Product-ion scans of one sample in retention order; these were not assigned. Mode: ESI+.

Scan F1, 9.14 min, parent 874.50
872.533(8),870.514(18),869.523(46),868.512(100),864.017(7)
863.524(8),857.317(9),854.528(7),853.776(7),853.526(11)
853.284(9),853.028(8),852.497(18),851.469(32)

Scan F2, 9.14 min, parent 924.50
922.545(43),919.530(66),915.559(65),914.553(43),913.529(61)
912.545(100),912.313(48),911.038(43),910.236(52),909.541(51)
908.562(56),905.558(51),903.547(47),903.428(71)

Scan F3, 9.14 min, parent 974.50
968.283(88),967.578(60),964.851(63),962.572(70),962.187(63)
961.527(60),960.587(64),958.553(73),957.564(70),956.578(100)
953.329(68),952.271(73),950.329(58),946.582(56)

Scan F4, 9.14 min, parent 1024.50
1020.614(44),1019.609(100),1018.609(59),1017.600(88),1016.590(46)
1016.099(42),1013.070(44),1009.512(63),1009.265(49),1007.635(60)
1005.606(45),1004.600(47),1001.591(67),989.269(55)

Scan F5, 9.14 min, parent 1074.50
1070.345(35),1068.577(38),1068.358(40),1067.988(39),1067.584(77)
1063.993(38),1063.636(100),1063.001(33),1062.628(87),1062.113(33)
1058.588(49),1057.317(40),1054.617(35),1053.500(34)

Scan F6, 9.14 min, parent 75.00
73.064(4),72.081(5),69.043(38),65.036(4),61.041(5)
61.030(3),60.080(7),60.047(7),59.051(100),58.066(5)
58.029(3),55.053(4),53.037(7),53.002(11)

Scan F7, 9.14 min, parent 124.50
122.096(8),121.028(16),118.085(100),115.073(8),108.079(8)
107.077(8),93.062(7),73.063(20),72.080(12),65.039(15)
59.073(16),59.049(18),58.066(46),55.054(9)

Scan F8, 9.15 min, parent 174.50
163.045(35),162.117(31),158.094(25),152.151(24),149.025(100)
135.107(25),135.046(70),123.120(25),121.030(31),115.055(36)
105.071(25),105.033(33),91.054(32),77.039(25)

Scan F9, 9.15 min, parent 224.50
220.183(24),219.059(21),217.111(17),207.162(46),206.163(18)
205.159(89),165.054(35),159.066(18),149.024(79),141.010(15)
131.106(42),93.070(21),73.066(100),59.049(33)

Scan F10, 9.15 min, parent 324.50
317.197(53),317.116(96),315.156(58),307.094(54),304.211(100)
301.134(94),283.102(48),228.098(67),203.096(63),199.168(53)
177.110(82),174.991(44),133.084(53),112.894(58)

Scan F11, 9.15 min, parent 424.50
421.261(22),415.259(25),414.767(19),412.750(33),406.251(24)
404.236(44),392.750(45),384.235(44),315.256(23),221.139(22)
185.118(68),177.114(54),133.087(100),89.060(74)

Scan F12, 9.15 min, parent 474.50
465.328(56),459.271(27),447.117(29),446.119(42),445.117(92)
443.284(37),430.093(33),429.086(57),369.122(24),342.011(29)
341.016(100),221.083(23),147.065(26),133.086(35)

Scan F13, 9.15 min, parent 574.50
572.806(26),567.832(59),567.331(90),564.301(36),562.847(37)
562.344(82),554.330(53),553.831(100),545.818(36),545.318(69)
283.177(25),177.113(53),133.087(89),89.061(54)

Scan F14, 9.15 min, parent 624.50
620.373(41),619.872(50),612.184(47),611.190(37),610.188(100)
608.383(73),607.381(33),606.872(32),606.376(66),605.789(33)
605.288(63),597.860(47),355.072(49),133.086(41)

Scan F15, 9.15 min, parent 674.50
669.317(36),663.269(18),655.259(23),654.764(41),654.267(40)
653.395(22),652.416(34),611.240(33),497.196(34),382.176(19)
324.158(44),177.087(100),133.086(18),120.081(52)

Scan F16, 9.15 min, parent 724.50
718.760(18),718.266(36),717.763(37),717.372(44),713.341(21)
700.283(18),699.790(45),699.289(100),698.789(72),654.761(19)
654.266(18),324.157(21),177.088(47),120.081(19)

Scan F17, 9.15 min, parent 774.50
769.477(4),768.467(7),767.465(18),766.474(4),764.406(9)
763.407(26),762.399(36),761.396(100),759.368(4),759.244(5)
758.370(10),758.227(4),757.365(21),756.229(4)

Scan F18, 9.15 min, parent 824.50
821.255(3),812.495(4),811.483(5),810.483(2),809.466(3)
808.441(8),807.434(27),806.421(42),805.417(100),804.410(3)
803.384(7),802.392(15),801.387(24),801.243(3)

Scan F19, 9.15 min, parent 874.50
872.538(8),870.518(18),869.512(53),868.512(100),864.528(8)
857.021(8),853.774(12),853.520(21),853.282(13),853.020(9)
852.773(9),852.470(28),851.457(54),850.448(30)

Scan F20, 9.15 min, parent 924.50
919.558(53),918.558(54),915.548(77),914.548(51),913.536(79)
912.544(100),911.537(58),910.549(64),909.558(64),909.311(67)
908.552(67),908.294(73),905.427(52),904.877(60)

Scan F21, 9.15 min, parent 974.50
971.357(35),967.817(45),963.545(42),961.570(41),960.547(44)
960.353(41),960.079(46),958.541(45),957.552(73),957.247(53)
956.573(65),955.540(36),952.583(100),952.254(45)

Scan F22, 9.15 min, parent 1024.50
1020.972(43),1020.612(83),1019.581(51),1019.414(54),1018.594(100)
1016.568(47),1012.543(51),1012.231(49),1011.336(54),1008.912(47)
1008.603(47),1002.552(70),1001.562(65),989.940(45)

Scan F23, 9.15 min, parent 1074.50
1070.631(29),1068.573(26),1067.592(54),1065.509(32),1063.630(79)
1062.615(100),1061.566(22),1059.632(22),1059.264(22),1058.574(33)
1056.277(21),1055.088(21),1051.297(21),1045.604(29)

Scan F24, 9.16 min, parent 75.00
73.065(5),72.081(8),70.067(5),69.046(27),65.038(2)
61.030(6),60.988(2),60.079(6),60.049(13),59.052(100)
58.874(3),55.054(4),53.039(3),53.003(4)

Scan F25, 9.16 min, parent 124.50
122.096(16),121.034(12),120.081(10),119.089(11),118.087(100)
114.094(12),109.012(10),91.056(12),73.065(21),72.083(13)
65.039(21),59.073(25),59.050(23),58.066(72)

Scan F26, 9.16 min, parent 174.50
172.113(37),162.115(33),149.025(88),145.093(40),135.045(88)
133.065(36),131.090(28),121.031(29),115.056(34),107.052(42)
105.070(33),105.034(100),91.056(55),77.039(54)

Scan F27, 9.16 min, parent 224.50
219.054(16),217.105(14),207.158(70),205.158(54),177.051(20)
165.056(25),159.065(28),149.022(72),141.004(14),131.105(42)
119.047(15),77.038(17),73.064(100),59.049(36)

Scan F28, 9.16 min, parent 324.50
317.113(100),314.207(37),304.208(51),302.190(37),301.136(57)
295.211(33),283.105(47),263.137(33),255.113(35),199.168(36)
197.927(41),133.086(47),112.897(39),59.058(50)

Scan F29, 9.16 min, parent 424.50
421.263(17),415.262(43),414.765(36),412.752(27),406.252(27)
404.236(27),393.253(16),392.752(31),384.739(18),384.237(40)
221.139(37),177.114(69),133.087(100),89.060(88)

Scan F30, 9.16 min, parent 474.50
465.267(33),460.299(32),457.265(35),451.216(37),447.116(35)
446.125(40),445.120(95),443.284(64),429.088(80),369.123(37)
342.021(36),341.017(100),221.084(32),133.086(48)

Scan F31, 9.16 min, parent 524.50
519.137(25),518.315(35),511.214(24),510.225(51),505.342(24)
504.329(41),503.301(29),502.298(31),501.290(43),488.314(32)
487.307(100),281.049(71),133.083(67),89.058(36)

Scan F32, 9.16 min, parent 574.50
567.836(50),567.333(66),564.360(21),562.850(30),562.344(55)
554.333(33),553.831(54),545.820(41),545.320(48),239.146(20)
195.123(20),177.112(41),133.085(100),89.060(59)

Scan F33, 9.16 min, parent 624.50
620.369(36),619.872(52),612.184(42),611.187(61),610.185(100)
608.385(62),606.373(64),605.290(70),598.361(37),597.857(54)
355.074(97),177.113(45),133.086(71),89.060(44)

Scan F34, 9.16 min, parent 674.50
669.302(46),663.270(20),657.307(22),655.272(27),654.757(53)
654.260(54),653.415(19),652.410(51),611.244(44),610.751(20)
497.197(22),324.154(56),177.087(100),120.079(45)

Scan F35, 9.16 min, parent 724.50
719.391(20),718.767(24),718.268(41),717.766(32),717.365(49)
713.330(24),700.292(30),699.793(54),699.290(89),698.792(100)
654.768(20),324.157(27),177.087(57),120.081(18)

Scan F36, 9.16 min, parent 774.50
770.229(4),769.968(5),769.463(5),767.459(12),764.411(7)
763.400(19),762.394(38),761.392(100),760.217(5),758.364(9)
757.365(23),756.716(5),177.110(4),133.084(5)

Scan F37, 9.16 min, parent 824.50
824.489(28),820.500(3),814.509(3),812.492(5),811.487(9)
808.438(9),807.432(24),806.428(39),805.423(100),803.387(6)
802.385(10),801.390(26),798.244(3),133.087(3)

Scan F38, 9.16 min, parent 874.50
870.515(18),869.516(50),868.513(100),863.523(9),862.509(8)
859.245(9),857.037(8),853.777(11),853.514(20),853.278(20)
853.028(10),852.458(37),851.456(90),850.454(64)

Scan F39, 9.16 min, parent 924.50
918.280(40),915.565(48),914.554(49),913.844(41),913.550(53)
912.534(100),910.548(46),909.905(48),909.559(79),908.808(58)
908.552(63),901.073(42),900.547(49),896.569(40)

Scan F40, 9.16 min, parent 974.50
971.876(41),971.577(41),967.606(40),962.546(41),960.512(41)
959.571(49),958.547(69),958.128(43),957.549(66),956.565(43)
956.228(72),952.595(46),951.487(100),947.560(42)

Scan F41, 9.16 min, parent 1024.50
1020.423(85),1020.264(75),1019.588(100),1016.917(65),1015.413(65)
1013.092(74),1012.512(62),1011.525(80),1009.480(92),1007.634(79)
1003.496(67),1003.086(60),1002.371(69),1001.580(99)

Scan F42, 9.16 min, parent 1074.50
1071.566(28),1070.602(31),1070.339(33),1069.950(30),1069.285(39)
1068.583(86),1067.594(84),1063.664(38),1062.628(100),1061.653(27)
1055.507(28),1054.528(29),1054.301(26),1052.244(26)

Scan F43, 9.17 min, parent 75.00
70.064(12),69.044(26),61.033(9),60.073(5),60.045(19)
59.052(100),58.064(11),56.049(9),53.003(10),51.023(11)

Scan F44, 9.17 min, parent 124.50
122.099(9),121.028(17),119.089(12),118.086(100),109.010(8)
108.084(8),107.074(8),73.064(23),72.082(10),70.065(7)
65.039(10),59.073(21),59.049(24),58.066(51)

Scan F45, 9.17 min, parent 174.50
163.125(40),163.039(44),149.024(100),135.044(96),121.027(22)
118.086(45),107.085(27),105.070(24),105.032(69),91.055(31)
81.069(24),77.038(42),73.065(30),59.047(27)

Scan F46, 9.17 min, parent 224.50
220.180(21),219.053(14),217.106(12),207.157(71),205.158(48)
165.053(21),159.063(14),149.021(49),131.106(33),130.065(14)
93.069(17),91.053(13),73.064(100),59.048(23)

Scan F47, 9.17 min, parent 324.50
321.129(57),317.112(84),307.183(56),304.213(58),303.231(62)
301.136(100),281.094(55),269.133(50),241.094(52),227.109(65)
199.173(51),197.929(51),114.893(58),112.895(87)

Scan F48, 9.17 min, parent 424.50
415.259(43),414.763(44),413.252(18),412.747(18),406.250(44)
404.232(20),393.250(17),392.745(24),384.233(22),265.164(14)
221.139(21),177.112(56),133.086(100),89.060(76)

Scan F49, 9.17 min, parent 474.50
465.271(28),462.148(28),457.270(30),453.211(39),446.118(38)
445.118(68),443.284(48),430.092(30),429.086(57),342.015(40)
341.018(100),221.083(34),147.064(37),133.084(35)

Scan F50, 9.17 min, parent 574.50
572.815(28),567.835(49),567.331(89),564.297(28),562.848(40)
562.346(80),554.330(40),553.831(80),545.821(29),545.321(70)
239.149(28),177.113(51),133.086(100),89.060(61)

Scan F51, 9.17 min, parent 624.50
619.871(62),611.181(85),610.187(100),608.385(68),606.873(62)
606.371(96),605.789(47),605.291(96),598.361(72),597.856(83)
589.342(58),355.070(65),177.112(47),133.088(64)

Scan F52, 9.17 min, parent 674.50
669.303(27),663.262(21),657.282(19),655.273(22),654.762(36)
654.267(28),652.408(35),611.240(27),497.195(31),382.169(19)
324.154(46),235.105(24),177.087(100),120.079(41)

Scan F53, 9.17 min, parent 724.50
718.766(31),718.369(20),718.259(51),717.765(48),717.364(53)
713.337(24),710.270(21),700.291(24),699.783(61),699.284(100)
698.789(88),324.154(29),177.086(63),120.079(25)

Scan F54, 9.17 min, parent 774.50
770.227(6),768.471(8),767.458(14),766.723(5),763.407(25)
762.400(39),761.396(100),759.366(7),759.224(6),758.359(12)
758.221(5),757.359(25),756.227(8),133.084(6)

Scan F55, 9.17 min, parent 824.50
824.489(26),814.503(2),812.496(4),811.494(10),809.450(4)
808.437(11),807.434(25),806.423(44),805.424(100),804.398(2)
803.395(4),802.391(9),801.387(25),133.085(3)

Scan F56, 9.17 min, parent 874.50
874.508(8),872.537(8),870.522(22),869.518(49),868.518(100)
866.521(8),856.530(9),853.778(10),853.530(15),853.284(14)
853.022(8),852.458(38),851.453(94),850.451(66)

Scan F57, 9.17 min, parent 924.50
920.511(27),914.556(36),913.539(74),913.070(26),912.531(100)
912.305(24),910.908(31),910.547(29),910.216(26),909.543(30)
909.065(31),908.555(23),905.545(23),900.552(27)

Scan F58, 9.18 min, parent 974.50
974.511(42),966.548(48),964.342(47),962.585(42),959.928(40)
959.543(47),958.587(58),957.540(46),956.565(60),955.566(47)
953.245(47),951.917(49),951.500(100),951.246(41)

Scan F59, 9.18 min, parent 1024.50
1021.569(83),1021.273(65),1020.964(65),1020.654(71),1019.594(72)
1018.608(58),1015.609(76),1011.532(96),1009.508(91),1006.567(100)
1006.014(64),1003.973(66),1002.604(73),1001.578(66)

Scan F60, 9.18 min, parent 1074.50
1071.458(80),1069.612(84),1068.597(68),1067.976(72),1067.604(94)
1067.348(62),1065.455(67),1063.654(100),1063.577(60),1062.633(84)
1059.289(56),1058.949(54),1058.640(52),1054.621(54)

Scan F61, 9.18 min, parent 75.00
73.063(10),72.082(5),72.046(5),70.067(9),69.043(20)
67.058(2),65.040(2),61.033(6),60.049(12),59.053(100)
58.067(6),55.054(14),53.040(7),53.004(12)

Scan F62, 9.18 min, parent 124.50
121.027(12),118.085(100),109.007(14),108.082(15),93.058(15)
91.052(20),77.038(17),73.064(25),72.079(14),65.038(27)
59.071(32),59.049(22),58.064(98),51.023(10)

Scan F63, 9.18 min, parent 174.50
163.041(40),152.143(32),149.023(100),135.085(36),135.044(71)
133.064(50),130.064(31),118.084(41),107.048(62),105.033(87)
91.052(35),84.958(34),77.037(38),73.063(41)

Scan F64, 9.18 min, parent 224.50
220.180(18),219.056(17),207.159(69),206.159(13),205.157(55)
177.054(13),165.053(21),159.062(22),149.022(51),131.104(31)
129.069(14),93.068(15),73.063(100),59.048(29)

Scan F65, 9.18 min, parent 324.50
321.129(52),317.117(100),316.135(46),313.247(71),312.141(56)
304.214(73),301.126(93),283.255(82),283.115(61),241.099(60)
197.926(57),189.136(44),133.088(77),112.897(69)

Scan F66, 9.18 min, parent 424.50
415.255(50),414.760(58),412.745(27),406.748(20),406.249(45)
404.233(27),392.750(25),384.233(29),265.164(16),221.137(34)
199.125(18),177.111(53),133.084(100),89.058(59)

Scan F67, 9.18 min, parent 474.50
467.213(31),465.277(39),465.200(39),457.273(37),453.207(32)
451.207(45),446.122(31),445.118(88),443.286(42),429.091(42)
342.016(31),341.016(100),133.084(63),89.058(34)

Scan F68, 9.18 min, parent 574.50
567.836(56),567.337(100),564.316(57),562.849(41),562.347(86)
554.338(36),553.835(80),545.824(25),545.318(70),283.177(25)
239.149(22),177.113(52),133.086(96),89.060(54)

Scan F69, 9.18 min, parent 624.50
620.375(46),619.871(42),616.836(31),611.181(36),610.182(67)
606.872(57),606.371(100),605.282(49),598.353(63),597.857(80)
589.342(45),355.071(40),177.112(37),133.086(64)

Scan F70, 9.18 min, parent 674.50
669.302(28),658.282(20),657.292(22),655.266(35),654.761(35)
654.262(33),652.410(21),611.236(21),497.196(29),382.169(21)
324.155(50),235.107(18),177.087(100),120.079(44)

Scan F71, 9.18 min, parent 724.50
719.262(21),718.761(33),718.262(52),717.764(33),717.364(45)
709.763(24),700.281(36),699.783(67),699.284(100),698.787(85)
497.198(22),324.155(27),177.087(71),120.080(26)

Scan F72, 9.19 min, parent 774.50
770.225(6),769.720(6),768.461(9),767.459(21),766.225(7)
763.402(31),762.400(36),761.394(100),759.380(5),758.366(11)
758.229(5),757.366(29),756.217(6),755.721(5)

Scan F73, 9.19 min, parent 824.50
824.492(27),821.508(3),819.399(3),812.499(7),811.489(10)
809.474(4),808.431(10),807.432(24),806.427(37),805.421(100)
803.396(5),802.393(11),802.177(2),801.390(23)

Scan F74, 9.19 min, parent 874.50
872.523(13),870.523(16),869.510(53),868.510(92),867.530(9)
857.298(9),854.512(10),853.778(11),853.521(17),853.284(17)
853.031(11),852.459(47),851.455(100),850.449(76)

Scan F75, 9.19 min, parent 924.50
918.526(27),917.525(24),916.565(16),915.565(18),914.557(25)
913.547(56),912.542(100),909.559(27),909.069(17),908.287(18)
906.550(15),905.543(19),900.552(15),895.536(22)

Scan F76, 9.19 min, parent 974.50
971.538(32),967.599(40),967.457(29),960.326(41),959.549(44)
958.456(34),957.531(33),955.832(36),954.567(33),953.569(42)
952.582(50),952.488(30),951.493(100),947.265(39)

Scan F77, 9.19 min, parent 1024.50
1022.599(67),1021.554(70),1020.951(53),1019.623(57),1018.597(100)
1016.419(56),1015.612(73),1012.330(73),1011.955(53),1009.536(61)
1007.795(56),1003.274(71),1002.516(54),1000.992(66)

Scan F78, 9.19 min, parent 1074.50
1068.588(51),1067.604(100),1064.312(46),1063.910(45),1063.629(57)
1062.624(72),1061.615(79),1058.967(59),1058.304(62),1056.946(50)
1055.626(50),1054.621(52),1052.602(78),1048.964(52)

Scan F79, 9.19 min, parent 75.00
73.065(3),72.081(8),69.043(22),68.050(3),67.052(4)
61.027(7),60.081(10),60.044(5),59.051(100),58.065(4)
55.055(6),53.036(8),53.001(5),50.014(3)

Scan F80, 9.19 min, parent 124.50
122.097(10),121.089(7),121.030(9),119.089(9),118.085(100)
114.088(9),77.036(7),73.063(26),72.080(7),70.064(7)
65.037(18),59.071(20),59.048(22),58.064(57)

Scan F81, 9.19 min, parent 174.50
162.117(38),149.022(100),135.102(42),135.042(62),133.063(43)
130.064(32),118.085(31),105.069(33),105.033(53),91.054(41)
89.059(37),84.960(33),77.038(66),73.064(42)

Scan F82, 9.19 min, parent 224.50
220.184(14),217.109(10),208.165(10),207.162(46),205.160(40)
165.056(18),159.067(13),149.024(34),131.107(33),93.069(10)
91.055(11),77.039(10),73.065(100),59.050(25)

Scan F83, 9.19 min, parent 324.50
317.120(82),309.190(39),304.214(38),301.120(72),295.207(52)
283.108(100),277.116(37),257.101(36),255.117(72),241.099(59)
161.115(43),133.087(54),112.896(46),98.985(44)

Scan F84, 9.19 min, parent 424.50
415.260(37),414.762(39),413.249(19),412.746(24),406.754(14)
406.254(31),404.234(20),393.253(24),392.752(28),384.236(31)
221.141(15),177.113(53),133.087(100),89.060(78)

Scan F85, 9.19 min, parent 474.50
467.234(35),465.280(87),457.273(49),456.772(50),453.212(31)
447.121(31),446.119(33),445.116(85),443.291(30),429.091(59)
342.020(31),341.019(100),133.085(54),89.059(39)

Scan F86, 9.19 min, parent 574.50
567.832(52),567.328(87),564.346(35),564.294(33),562.840(28)
562.343(72),554.329(39),553.830(71),545.811(30),545.314(78)
239.149(25),177.110(46),133.085(100),89.058(55)

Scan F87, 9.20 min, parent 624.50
620.371(32),619.865(35),612.178(33),611.182(45),610.187(68)
608.380(51),606.867(65),606.368(100),605.280(52),598.355(65)
597.855(95),589.339(63),355.068(37),133.084(59)

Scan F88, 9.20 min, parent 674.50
669.309(21),655.263(24),654.755(43),654.258(34),652.411(20)
650.403(19),612.233(17),611.244(20),497.195(33),382.174(19)
324.154(49),235.108(18),177.086(100),120.079(44)

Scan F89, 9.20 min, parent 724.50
718.763(29),718.266(39),717.766(33),717.367(31),713.335(23)
700.784(17),700.289(35),699.787(60),699.289(100),698.790(75)
654.262(19),324.156(21),177.087(56),120.080(19)

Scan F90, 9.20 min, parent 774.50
769.981(7),768.474(14),767.467(25),766.230(7),764.400(8)
763.401(34),762.399(45),761.397(100),759.218(9),758.368(10)
757.367(28),756.229(8),177.112(7),133.086(7)

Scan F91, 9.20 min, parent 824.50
822.508(3),821.499(5),812.470(6),811.487(9),810.477(3)
809.471(3),808.445(11),807.430(29),806.425(43),805.418(100)
803.391(7),802.386(10),801.383(25),133.084(3)

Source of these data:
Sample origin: Homo sapiens
MS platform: TripleTOF 5600+
Run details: method: SWATH positive mode; clinical group: NASH with hepatocellular carcinoma; material: serum
Dataset: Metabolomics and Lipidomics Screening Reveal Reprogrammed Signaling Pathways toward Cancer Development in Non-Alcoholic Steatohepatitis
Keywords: NASH, HCC, Cancer, Metabolomics
Accession: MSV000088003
